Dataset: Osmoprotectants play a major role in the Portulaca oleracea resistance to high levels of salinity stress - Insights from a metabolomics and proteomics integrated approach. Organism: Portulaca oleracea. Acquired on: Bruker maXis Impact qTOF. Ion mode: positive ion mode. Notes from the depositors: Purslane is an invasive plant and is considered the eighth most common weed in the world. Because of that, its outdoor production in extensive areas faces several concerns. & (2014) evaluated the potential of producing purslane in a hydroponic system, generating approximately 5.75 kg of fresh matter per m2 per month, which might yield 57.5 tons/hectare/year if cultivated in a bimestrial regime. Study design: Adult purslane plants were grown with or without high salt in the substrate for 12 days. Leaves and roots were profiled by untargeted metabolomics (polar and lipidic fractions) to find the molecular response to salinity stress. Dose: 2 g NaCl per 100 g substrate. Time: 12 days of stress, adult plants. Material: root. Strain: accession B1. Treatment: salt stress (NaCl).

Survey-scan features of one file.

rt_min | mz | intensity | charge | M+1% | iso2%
0.10 | 940.8 | 2.6e4 | 1 | 18 | 9
0.10 | 736.9 | 2.0e4 | 1 | 15 | -
0.10 | 771.9 | 1.1e4 | - | - | -
0.10 | 907.3 | 9.8e3 | 1 | 18 | -
0.10 | 929.5 | 8.1e3 | - | - | -
0.10 | 997.5 | 7.8e3 | - | - | -
0.10 | 771.4 | 7.7e3 | - | - | -
0.10 | 668.9 | 4.1e3 | - | - | -
0.10 | 906.8 | 5.6e4 | 1 | 16 | 6
0.10 | 872.8 | 3.1e4 | - | - | -
0.10 | 873.3 | 9.9e3 | 1 | 15 | -
0.10 | 941.3 | 9.0e3 | - | - | -
0.10 | 952.1 | 8.5e3 | - | - | -
0.10 | 975.3 | 7.9e3 | 1 | 17 | -
0.10 | 242.9 | 5.5e3 | - | - | -
0.10 | 975.1 | 5.1e3 | 1 | 27 | -
0.10 | 997.8 | 4.9e3 | 1 | 31 | -
0.10 | 952.5 | 4.4e3 | - | - | -
0.10 | 929.8 | 4.1e3 | - | - | -
0.10 | 884.2 | 4.0e3 | - | - | -
0.10 | 907.2 | 3.5e3 | 1 | 52 | -
0.11 | 805.3 | 9.2e3 | - | - | -
0.11 | 737.4 | 4.9e3 | - | - | -
0.11 | 952.8 | 3.1e3 | - | - | -
0.11 | 271.0 | 4.1e3 | - | - | -
0.12 | 157.1 | 2.8e4 | 1 | 8 | -
0.17 | 121.1 | 5.5e3 | - | - | -
0.47 | 224.1 | 6.0e3 | - | - | -
0.51 | 118.1 | 6.0e3 | - | - | -
0.70 | 160.0 | 3.1e3 | - | - | -
0.70 | 177.0 | 3.0e3 | - | - | -
0.70 | 142.0 | 4.9e3 | - | - | -
0.71 | 88.0 | 9.0e3 | - | - | -
0.71 | 97.0 | 5.6e3 | - | - | -
0.72 | 185.1 | 2.3e4 | - | - | -
0.72 | 148.0 | 8.0e3 | - | - | -
0.73 | 189.1 | 3.1e4 | - | - | -
0.73 | 97.0 | 2.0e4 | - | - | -
0.73 | 83.0 | 3.2e3 | - | - | -
0.73 | 81.0 | 3.5e3 | - | - | -
0.73 | 98.0 | 3.5e3 | - | - | -
0.74 | 100.0 | 6.4e3 | - | - | -
0.74 | 299.0 | 4.5e3 | - | - | -
0.75 | 100.6 | 7.4e3 | - | - | -
0.75 | 97.5 | 6.0e3 | - | - | -
0.75 | 305.0 | 3.8e3 | - | - | -
0.75 | 135.1 | 3.7e3 | - | - | -
0.75 | 524.9 | 3.6e3 | - | - | -
0.75 | 75.5 | 3.6e3 | - | - | -
0.75 | 373.0 | 2.9e3 | - | - | -
0.75 | 127.0 | 2.4e5 | 1 | 16 | 14
0.75 | 185.1 | 6.1e4 | 1 | 21 | -
0.75 | 189.1 | 5.8e4 | 1 | 17 | 15
0.75 | 91.0 | 3.8e4 | - | - | -
0.75 | 165.1 | 2.9e4 | 1 | 19 | -
0.75 | 207.1 | 2.3e4 | 1 | 23 | 17
0.75 | 108.1 | 2.2e4 | - | - | -
0.75 | 105.0 | 2.1e4 | - | - | -
0.75 | 243.0 | 2.1e4 | 1 | 20 | -
0.75 | 201.0 | 1.6e4 | - | - | -
0.75 | 168.1 | 1.1e4 | - | - | -
0.75 | 242.0 | 1.1e4 | - | - | -
0.75 | 640.9 | 9.9e3 | - | - | -
0.75 | 82.0 | 9.3e3 | - | - | -
0.75 | 638.9 | 9.1e3 | - | - | -
0.75 | 402.9 | 6.8e3 | 1 | 40 | 26
0.75 | 441.0 | 5.4e3 | - | - | -
0.75 | 111.0 | 5.4e3 | - | - | -
0.75 | 401.9 | 5.0e3 | - | - | -
0.75 | 109.1 | 4.8e3 | - | - | -
0.75 | 410.9 | 4.7e3 | - | - | -
0.75 | 175.1 | 4.3e3 | - | - | -
0.75 | 203.0 | 4.2e3 | - | - | -
0.75 | 158.0 | 4.0e3 | - | - | -
0.75 | 106.0 | 3.8e3 | - | - | -
0.75 | 525.9 | 3.7e3 | - | - | -
0.75 | 290.0 | 3.6e3 | - | - | -
0.75 | 315.0 | 3.4e3 | - | - | -
0.75 | 514.9 | 2.9e3 | - | - | -
0.76 | 145.0 | 3.0e5 | 1 | 13 | 12
0.76 | 147.1 | 1.3e5 | 1 | 14 | 13
0.76 | 187.1 | 1.0e5 | 1 | 23 | -
0.76 | 79.5 | 7.9e4 | - | - | -
0.76 | 129.0 | 7.4e4 | 1 | 16 | 14
0.76 | 88.0 | 6.5e4 | 1 | 9 | -
0.76 | 259.0 | 6.2e4 | 1 | 29 | -
0.76 | 261.0 | 5.5e4 | 1 | 30 | -
0.76 | 163.0 | 4.9e4 | 1 | 15 | 12
0.76 | 99.6 | 3.7e4 | - | - | -
0.76 | 205.1 | 2.9e4 | 1 | 22 | -
0.76 | 241.0 | 2.6e4 | - | - | -
0.76 | 80.0 | 2.2e4 | - | - | -
0.76 | 219.0 | 1.8e4 | 1 | 26 | 27
0.76 | 263.0 | 1.7e4 | 1 | 24 | 9
0.76 | 203.1 | 1.3e4 | 1 | 18 | -
0.76 | 79.0 | 1.1e4 | - | - | -
0.76 | 91.5 | 9.9e3 | - | - | -
0.76 | 400.9 | 9.0e3 | - | - | -
0.76 | 639.9 | 8.6e3 | - | - | -
0.76 | 244.0 | 7.3e3 | - | - | -
